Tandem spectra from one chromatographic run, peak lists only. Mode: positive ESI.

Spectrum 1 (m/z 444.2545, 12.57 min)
89.059 2
102.064 2
118.096 1
175.081 2
175.095 1
190.096 5
219.108 1
262.126 3
263.143 3
277.814 3
278.147 2
322.182 1
336.843 1
350.683 2
351.187 3
359.183 2
406.721 1
433.504 3
434.739 2
439.937 2
440.260 8
440.511 2
444.255 100

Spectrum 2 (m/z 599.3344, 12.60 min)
89.060 2
155.100 1
157.086 1
265.162 1
276.155 3
535.332 1
542.702 1
568.619 1
569.979 1
579.346 5
579.382 3
579.692 1
580.072 1
584.646 1
593.709 2
594.007 1
594.032 1
599.332 100

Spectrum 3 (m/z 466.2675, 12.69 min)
133.088 3
155.098 1
166.087 1
177.111 3
198.094 2
221.139 5
243.157 1
263.133 5
265.161 1
279.846 1
287.178 1
311.201 1
323.863 1
331.193 2
387.422 1
418.239 5
439.249 1
442.172 1
451.261 2
451.511 2
457.032 2
457.831 1
462.281 2
462.313 1
462.532 5
466.268 100

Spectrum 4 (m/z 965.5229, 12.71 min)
716.020 1
837.489 1
847.220 1
889.726 2
925.932 2
933.532 1
942.514 5
942.759 1
943.004 2
955.509 1
956.000 1
956.528 1
962.840 2
963.494 2
965.530 100

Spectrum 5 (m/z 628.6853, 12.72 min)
133.087 2
232.135 2
265.164 2
276.155 1
472.298 1
549.637 1
579.026 1
608.695 2
609.035 6
609.381 3
609.710 1
623.393 2
624.229 2
628.684 100

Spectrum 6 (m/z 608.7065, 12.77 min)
124.081 1
133.086 2
161.116 1
177.109 1
190.949 1
221.139 3
283.174 1
287.174 2
397.745 1
441.270 2
463.276 2
485.296 1
507.310 1
551.332 1
603.701 1
608.707 100

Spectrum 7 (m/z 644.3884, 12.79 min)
133.085 3
134.091 2
144.076 1
159.084 2
177.112 5
188.104 3
199.126 2
240.113 2
256.163 2
265.142 2
309.147 1
478.036 1
485.298 1
551.296 1
573.361 1
594.026 1
600.378 2
608.380 1
609.374 2
623.714 2
624.040 3
636.996 2
637.364 2
638.043 4
638.362 2
641.651 2
642.276 1
644.385 100

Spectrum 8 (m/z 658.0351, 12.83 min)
89.058 1
177.113 1
188.102 1
243.152 1
254.142 2
256.155 1
298.174 1
401.731 1
443.298 1
476.290 1
573.844 2
594.025 1
607.695 1
638.044 3
638.379 2
638.632 1
638.702 2
643.734 1
645.699 1
652.718 3
655.533 2
655.640 2
658.033 100

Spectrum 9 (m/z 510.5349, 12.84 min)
67.016 5
73.027 3
81.030 3
87.042 3
89.060 24
111.040 3
131.062 4
133.085 5
144.078 8
166.090 7
177.115 2
204.765 3
210.118 3
235.794 3
284.134 2
350.181 3
364.859 2
437.219 3
465.735 2
477.509 3
499.534 3
500.019 3
501.523 2
510.530 100

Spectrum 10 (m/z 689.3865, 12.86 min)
666.602 1
673.361 1
683.990 1
684.623 1
685.700 1
686.407 1
687.212 1
689.391 100

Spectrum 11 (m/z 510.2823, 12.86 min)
265.170 1
278.149 2
307.170 1
342.211 1
353.212 1
410.226 1
494.020 2
494.279 2
495.291 3
495.540 3
495.791 1
498.270 2
500.799 2
505.009 1
505.807 2
506.295 5
506.532 2
510.283 100

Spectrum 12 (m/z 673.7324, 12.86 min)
73.063 1
133.085 4
146.098 1
166.089 1
177.111 2
188.108 2
210.116 1
215.026 2
243.120 1
266.169 1
529.817 1
537.841 1
574.356 1
645.865 2
652.799 1
653.053 5
653.391 3
654.107 1
664.709 3
667.379 2
667.707 2
668.380 2
669.879 3
670.784 2
672.153 2
673.733 100

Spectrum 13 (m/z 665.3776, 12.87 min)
117.092 1
133.086 3
201.127 1
210.113 2
359.654 2
395.709 1
437.242 1
441.904 2
645.384 3
645.710 3
650.682 1
651.230 1
652.702 2
653.356 1
661.341 4
663.401 3
663.877 3
665.377 100

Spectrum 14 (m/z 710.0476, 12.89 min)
285.148 1
590.645 1
620.377 1
671.401 2
675.723 3
680.391 1
688.388 3
688.712 1
689.415 2
689.734 2
694.597 1
694.712 10
695.048 7
695.375 5
697.326 1
698.776 2
699.980 1
701.219 3
701.947 1
703.028 1
704.371 3
705.309 3
706.150 1
706.789 1
707.125 3
707.216 3
708.486 3
710.046 100

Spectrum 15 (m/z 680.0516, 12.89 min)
166.088 1
177.111 2
199.128 3
291.178 1
327.176 2
380.896 3
550.239 1
578.842 3
601.913 3
632.395 1
633.874 3
639.040 3
644.182 2
656.049 2
660.054 3
660.399 4
660.733 4
665.379 5
665.667 2
666.071 3
670.247 2
673.043 3
675.545 3
676.502 6
676.791 3
676.911 4
677.072 4
680.048 100

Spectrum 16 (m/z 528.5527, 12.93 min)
67.016 40
87.046 11
89.059 100
102.065 9
111.043 8
122.059 9
132.063 9
133.060 9
133.087 73
144.077 34
166.089 21
177.113 44
188.102 33
210.116 24
221.139 14
232.129 18
254.143 15
265.163 9
375.196 9
494.515 9
505.268 9
516.783 9
528.553 37

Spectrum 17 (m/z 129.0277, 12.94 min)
67.052 8
68.966 3
76.999 15
79.013 17
84.959 5
94.987 14
96.934 9
97.004 100
98.990 3
109.021 9
109.042 2
112.995 4
116.932 11

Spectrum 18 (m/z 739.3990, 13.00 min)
588.792 3
622.527 1
663.318 1
665.682 1
682.679 3
682.779 1
684.076 3
702.390 1
717.736 1
718.077 2
718.818 2
724.063 12
724.160 1
724.406 9
724.498 1
724.730 6
725.063 2
726.320 3
729.660 3
731.742 1
732.732 2
734.410 1
736.077 3
736.162 1
736.532 3
737.283 3
737.842 3
739.402 100

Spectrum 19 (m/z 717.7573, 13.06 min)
133.087 2
157.097 2
232.131 4
290.168 1
295.167 1
309.165 4
400.457 1
445.214 1
570.321 1
583.359 2
608.978 1
632.373 1
679.319 4
683.150 4
697.065 2
697.398 2
705.510 3
711.414 4
711.734 2
712.161 4
712.416 2
713.646 4
714.395 1
715.016 1
717.758 100

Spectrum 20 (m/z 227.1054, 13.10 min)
84.959 100
100.112 69
101.093 74
119.124 14
148.958 23
167.020 12
176.952 26
183.146 32
194.964 25

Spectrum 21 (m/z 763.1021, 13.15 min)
557.047 1
647.692 2
702.034 1
707.953 1
709.252 1
744.637 2
744.700 2
752.795 1
756.777 2
758.570 2
759.292 1
760.336 2
760.685 2
763.102 100

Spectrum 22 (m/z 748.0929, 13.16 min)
457.772 1
702.751 3
706.236 2
708.372 3
725.186 1
731.383 1
738.388 1
741.747 1
741.924 1
742.386 3
743.562 3
744.576 3
746.409 3
748.093 100

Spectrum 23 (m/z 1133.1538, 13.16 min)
1124.863 1
1128.922 2
1131.638 2
1133.154 100

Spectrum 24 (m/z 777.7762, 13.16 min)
147.116 1
356.210 1
474.948 1
700.525 1
777.775 100

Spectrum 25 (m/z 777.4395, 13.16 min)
722.242 1
746.750 1
754.123 1
756.775 1
761.732 1
770.277 1
775.150 2
777.442 100

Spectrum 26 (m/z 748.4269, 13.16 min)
397.712 1
532.760 1
594.489 1
645.396 1
678.755 1
685.056 1
685.701 1
719.875 1
720.270 3
741.851 3
744.408 3
744.522 1
746.323 1
748.427 100

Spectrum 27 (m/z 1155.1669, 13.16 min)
709.794 1
1064.856 1
1148.710 3
1155.165 100

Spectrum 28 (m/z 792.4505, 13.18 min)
673.955 2
724.967 1
729.605 1
757.724 2
765.111 2
765.181 2
777.422 1
785.491 2
785.842 2
788.390 1
789.590 1
790.013 2
790.145 3
792.452 100

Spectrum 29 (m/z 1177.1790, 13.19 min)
713.067 1
749.823 1
1174.339 3
1175.186 1
1177.179 100

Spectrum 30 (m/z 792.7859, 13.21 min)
177.115 2
221.141 2
625.508 1
630.369 1
646.838 1
672.067 1
685.870 1
722.881 2
732.309 3
750.733 3
750.885 1
776.546 3
777.388 2
786.240 2
786.690 1
788.839 3
788.977 1
790.543 3
790.626 1
790.906 3
792.787 100

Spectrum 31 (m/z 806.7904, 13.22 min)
416.325 1
774.931 1
775.770 1
776.424 1
786.101 1
798.454 3
800.792 1
801.198 1
801.652 1
803.356 4
804.259 3
804.364 3
804.861 3
806.792 100

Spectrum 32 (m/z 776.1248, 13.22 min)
89.059 2
175.144 2
243.116 1
253.135 2
581.332 1
595.334 4
602.845 4
756.882 4
757.353 3
757.915 4
760.406 2
762.127 5
767.302 4
769.235 5
769.371 1
770.866 2
772.100 1
773.219 5
773.423 5
773.666 5
773.770 1
773.830 1
773.933 5
774.022 1
774.343 6
776.127 100

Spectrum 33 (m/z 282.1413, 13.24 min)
96.010 9
105.066 5
150.099 11
204.887 7
213.941 3
221.173 5
238.141 9
250.180 100
250.230 2
264.128 27
282.138 44

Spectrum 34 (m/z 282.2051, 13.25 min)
170.938 4
216.118 6
219.091 2
231.909 4
250.179 100
264.126 6
282.205 25

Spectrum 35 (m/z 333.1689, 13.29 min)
74.095 57
80.047 43
133.022 23
157.102 48
159.057 100
179.067 20
185.110 9
186.134 23
197.136 18
209.171 42
217.157 47
226.994 43
232.149 9
250.123 40
250.142 13
252.908 27
255.113 33
257.001 18
268.901 53
271.906 20
277.035 33
282.978 12
283.061 28
287.998 21
302.139 12
303.112 33
315.105 18
315.152 39

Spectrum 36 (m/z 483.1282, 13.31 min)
89.059 9
90.065 7
139.071 4
152.058 12
175.100 7
178.116 10
233.068 4
242.989 4
282.202 9
308.205 4
338.983 1
372.846 1
378.379 1
464.112 1
483.128 100

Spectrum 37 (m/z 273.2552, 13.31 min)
80.949 51
83.085 47
95.084 100
107.963 32
124.998 7
140.916 9
176.907 75
181.018 17
183.064 30
196.141 55
208.927 30
209.105 31
212.972 21
228.179 11
228.919 20
233.969 14
238.188 18
245.134 19
247.918 66
250.164 36

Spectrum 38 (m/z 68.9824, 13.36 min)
59.967 100

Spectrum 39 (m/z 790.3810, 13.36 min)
69.033 4
81.070 2
85.024 3
97.028 3
105.070 100
121.065 54
127.040 3
129.056 4
133.087 4
147.064 12
169.102 3
171.117 2
247.129 2
263.092 3
267.123 37
281.098 3
358.185 3
387.180 84
395.261 2
403.248 2
427.752 2
437.294 3
532.329 3
543.350 2
569.320 3
753.648 2
759.750 2

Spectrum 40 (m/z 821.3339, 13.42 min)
79.054 5
81.032 4
81.070 3
93.070 4
95.082 3
105.072 4
109.098 4
125.058 7
152.078 3
188.108 6
220.141 6
225.106 6
237.105 4
257.150 3
302.165 4
340.703 6
369.173 6
409.162 100
410.167 7
412.272 3
435.159 26
552.680 4
582.728 5
694.180 6
707.370 3
799.926 4
809.672 6
818.807 6

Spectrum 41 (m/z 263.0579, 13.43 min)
69.033 36
80.946 20
81.001 26
84.960 100
97.029 29
105.069 13
119.072 8
121.067 70
128.987 33
138.926 23
145.050 12
146.940 30
167.092 65
170.994 28
181.018 48
183.051 16
186.898 40
188.855 9
199.121 32
200.861 31
212.926 24
212.946 17
215.205 35
224.899 21
227.975 31
231.075 19
231.191 18
250.047 21

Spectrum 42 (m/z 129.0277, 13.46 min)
55.018 12
55.051 5
55.934 2
56.942 7
64.997 8
68.981 7
69.032 6
69.066 3
76.997 12
79.014 15
85.025 3
97.005 100
100.930 8
100.950 6
107.002 3
109.024 11
111.008 4

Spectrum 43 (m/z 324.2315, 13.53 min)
156.100 4
161.995 1
183.070 1
225.264 1
291.929 2
293.110 2
293.200 1
294.847 6
294.970 1
305.106 3
305.938 1
305.975 3
306.031 1
306.949 1
307.125 2
307.302 1
308.991 2
309.174 1
312.659 9
312.716 1
315.963 2
324.230 100

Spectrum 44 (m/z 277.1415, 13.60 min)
137.097 5
191.068 2
191.082 1
212.965 2
219.137 7
222.115 5
230.034 1
230.979 3
244.915 8
244.976 1
245.008 1
258.897 7
259.032 3
259.050 1
263.019 3
277.143 100

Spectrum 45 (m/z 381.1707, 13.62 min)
67.053 14
71.089 13
86.094 7
106.037 18
135.117 12
169.019 12
175.149 13
192.953 20
206.044 10
218.045 17
241.022 13
246.960 8
275.159 14
291.068 6
295.071 6
312.880 10
313.104 5
317.041 6
319.221 5
331.159 15
342.151 6
345.218 10
348.966 12
349.194 7
363.177 14
364.168 8
369.257 15
381.173 100

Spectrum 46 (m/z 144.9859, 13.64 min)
56.965 3
84.960 100
98.984 3
100.989 3
101.986 6
116.958 7
144.986 47

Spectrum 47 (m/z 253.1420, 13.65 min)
84.960 37
84.981 7
98.983 18
111.047 13
118.905 9
118.949 49
120.079 35
120.929 45
124.868 33
141.925 80
146.934 16
174.955 42
176.957 11
187.056 11
189.059 20
189.115 42
190.941 30
193.855 26
202.949 6
203.035 20
217.064 88
217.119 6
217.865 15
221.101 67
221.120 55
236.025 9
251.238 5
253.144 100

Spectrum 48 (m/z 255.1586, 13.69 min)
52.078 2
121.099 17
123.077 18
123.117 1
178.027 13
216.944 18
222.963 21
222.984 23
223.003 17
226.905 20
229.125 3
234.946 8
236.984 31
237.082 13
237.179 2
255.156 100

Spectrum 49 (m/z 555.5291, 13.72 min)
256.264 11
282.262 100
555.530 93

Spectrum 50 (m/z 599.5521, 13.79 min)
71.048 3
73.068 3
102.067 6
113.055 4
126.071 8
133.086 2
135.074 2
146.981 2
151.114 2
155.086 7
237.073 2
281.270 9
282.261 100
300.292 8
301.199 5
301.269 6
326.288 33
327.294 7
426.872 3
464.202 3
533.608 2
568.966 4
581.523 4
599.556 69

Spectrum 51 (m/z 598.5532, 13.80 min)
207.860 2
274.280 5
370.377 1
436.709 4
525.961 6
534.989 5
549.017 2
566.035 3
566.764 5
566.800 1
566.995 8
567.069 2
579.811 6
587.944 8
588.856 8
593.318 6
594.735 11
594.785 1
598.552 100

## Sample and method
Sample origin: Mus musculus
Acquired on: 6545 Q-TOF LC/MS
Health: healthy
Latitude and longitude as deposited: 40.00 N, 83.02 W
Treatment: untreated
Extract: chloroform-methanol-water (1:3:1)
Material: bronchoalveolar lavage fluid
Study: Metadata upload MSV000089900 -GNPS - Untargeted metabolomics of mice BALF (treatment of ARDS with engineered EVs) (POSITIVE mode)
